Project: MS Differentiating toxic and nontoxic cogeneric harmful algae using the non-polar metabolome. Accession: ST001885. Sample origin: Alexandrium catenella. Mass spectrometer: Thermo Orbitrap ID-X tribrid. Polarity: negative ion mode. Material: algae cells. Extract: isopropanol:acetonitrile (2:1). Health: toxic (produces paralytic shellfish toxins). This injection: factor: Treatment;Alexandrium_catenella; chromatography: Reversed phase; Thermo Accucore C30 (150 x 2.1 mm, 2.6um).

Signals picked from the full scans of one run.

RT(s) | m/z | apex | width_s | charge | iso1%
51 | 200.805 | 2.1e5 | 7 | - | -
51 | 239.761 | 2.1e5 | 6 | - | -
51 | 463.175 | 2.0e5 | 7 | - | -
51 | 461.151 | 2.0e5 | 11 | - | -
51 | 235.098 | 2.0e5 | 8 | - | -
51 | 173.435 | 1.9e5 | 11 | - | -
51 | 427.190 | 1.9e5 | 8 | - | -
51 | 413.182 | 1.8e5 | 8 | - | -
51 | 423.135 | 1.8e5 | 7 | - | -
51 | 361.165 | 1.7e5 | 10 | - | -
51 | 187.098 | 1.7e5 | 8 | - | -
51 | 493.209 | 1.6e5 | 7 | - | -
51 | 497.128 | 1.5e5 | 6 | - | -
51 | 443.148 | 1.5e5 | 6 | - | -
51 | 154.869 | 1.4e5 | 7 | - | -
51 | 439.198 | 1.4e5 | 11 | - | -
51 | 493.159 | 1.4e5 | 9 | - | -
51 | 160.983 | 1.3e5 | 12 | - | -
51 | 271.119 | 1.3e5 | 6 | - | -
51 | 298.138 | 1.3e5 | 6 | - | -
51 | 187.083 | 1.2e5 | 8 | - | -
51 | 355.176 | 1.1e5 | 6 | - | -
51 | 515.120 | 9.7e4 | 4 | - | -
51 | 509.165 | 9.3e4 | 4 | - | -
51 | 278.908 | 8.7e4 | 7 | - | -
51 | 493.141 | 8.6e4 | 5 | - | -
51 | 505.222 | 8.4e4 | 6 | - | -
52 | 741.349 | 4.4e5 | 9 | 1 | 39
52 | 259.119 | 4.2e5 | 7 | - | -
52 | 311.150 | 4.1e5 | 8 | - | -
52 | 415.153 | 3.5e5 | 7 | - | -
52 | 195.103 | 3.1e5 | 7 | - | -
52 | 363.121 | 2.7e5 | 8 | - | -
52 | 301.085 | 2.0e5 | 6 | - | -
52 | 203.799 | 1.9e5 | 6 | - | -
52 | 543.134 | 1.8e5 | 8 | - | -
52 | 413.174 | 1.8e5 | 7 | - | -
52 | 223.098 | 1.7e5 | 8 | - | -
52 | 439.174 | 1.6e5 | 7 | - | -
52 | 773.339 | 1.6e5 | 9 | - | -
52 | 403.176 | 1.5e5 | 9 | - | -
52 | 487.211 | 1.5e5 | 9 | - | -
52 | 425.181 | 1.5e5 | 4 | - | -
52 | 283.119 | 1.4e5 | 8 | - | -
52 | 255.124 | 1.4e5 | 8 | - | -
52 | 247.065 | 1.3e5 | 7 | - | -
52 | 519.201 | 1.3e5 | 7 | - | -
52 | 406.136 | 1.2e5 | 8 | - | -
52 | 363.181 | 1.2e5 | 8 | - | -
52 | 327.137 | 1.2e5 | 5 | - | -
52 | 593.237 | 1.0e5 | 8 | - | -
52 | 213.113 | 1.0e5 | 5 | - | -
52 | 595.260 | 1.0e5 | 7 | - | -
52 | 443.166 | 9.9e4 | 6 | - | -
52 | 200.999 | 8.6e4 | 4 | - | -
53 | 431.148 | 3.3e5 | 7 | 1 | 29
53 | 265.109 | 3.2e5 | 7 | - | -
53 | 359.150 | 3.2e5 | 8 | - | -
53 | 335.150 | 3.0e5 | 8 | - | -
53 | 337.166 | 2.9e5 | 8 | - | -
53 | 421.187 | 1.9e5 | 8 | - | -
53 | 323.150 | 1.9e5 | 10 | - | -
53 | 409.119 | 1.8e5 | 7 | - | -
53 | 439.130 | 1.8e5 | 7 | - | -
53 | 287.114 | 1.8e5 | 7 | - | -
53 | 443.185 | 1.7e5 | 9 | - | -
53 | 421.119 | 1.7e5 | 6 | - | -
53 | 289.145 | 1.6e5 | 6 | - | -
53 | 473.177 | 1.5e5 | 8 | - | -
53 | 545.131 | 1.5e5 | 8 | - | -
53 | 773.376 | 1.5e5 | 9 | - | -
53 | 269.140 | 1.5e5 | 7 | - | -
53 | 543.207 | 1.4e5 | 7 | - | -
53 | 241.759 | 1.4e5 | 4 | - | -
53 | 225.113 | 1.4e5 | 11 | - | -
53 | 405.156 | 1.4e5 | 6 | - | -
53 | 949.671 | 1.4e5 | 6 | - | -
53 | 379.108 | 1.3e5 | 7 | - | -
53 | 305.140 | 1.3e5 | 7 | - | -
53 | 169.087 | 1.3e5 | 7 | - | -
53 | 457.182 | 1.3e5 | 14 | - | -
53 | 353.092 | 1.3e5 | 7 | - | -
53 | 297.147 | 1.2e5 | 3 | - | -
53 | 481.209 | 1.2e5 | 9 | - | -
53 | 305.030 | 1.2e5 | 4 | - | -
53 | 341.160 | 1.2e5 | 7 | - | -
53 | 162.056 | 1.1e5 | 4 | - | -
53 | 456.188 | 1.0e5 | 10 | - | -
53 | 227.060 | 3.8e5 | 9 | - | -
53 | 483.149 | 3.2e5 | 6 | - | -
53 | 435.203 | 3.1e5 | 6 | - | -
53 | 757.344 | 3.1e5 | 7 | - | -
53 | 257.820 | 2.8e5 | 8 | - | -
53 | 229.091 | 2.6e5 | 7 | - | -
53 | 243.124 | 2.4e5 | 7 | - | -
53 | 221.119 | 2.4e5 | 7 | - | -
53 | 381.155 | 2.3e5 | 8 | - | -
53 | 467.154 | 2.2e5 | 7 | - | -
53 | 311.114 | 2.1e5 | 7 | - | -
53 | 497.335 | 2.1e5 | 7 | - | -
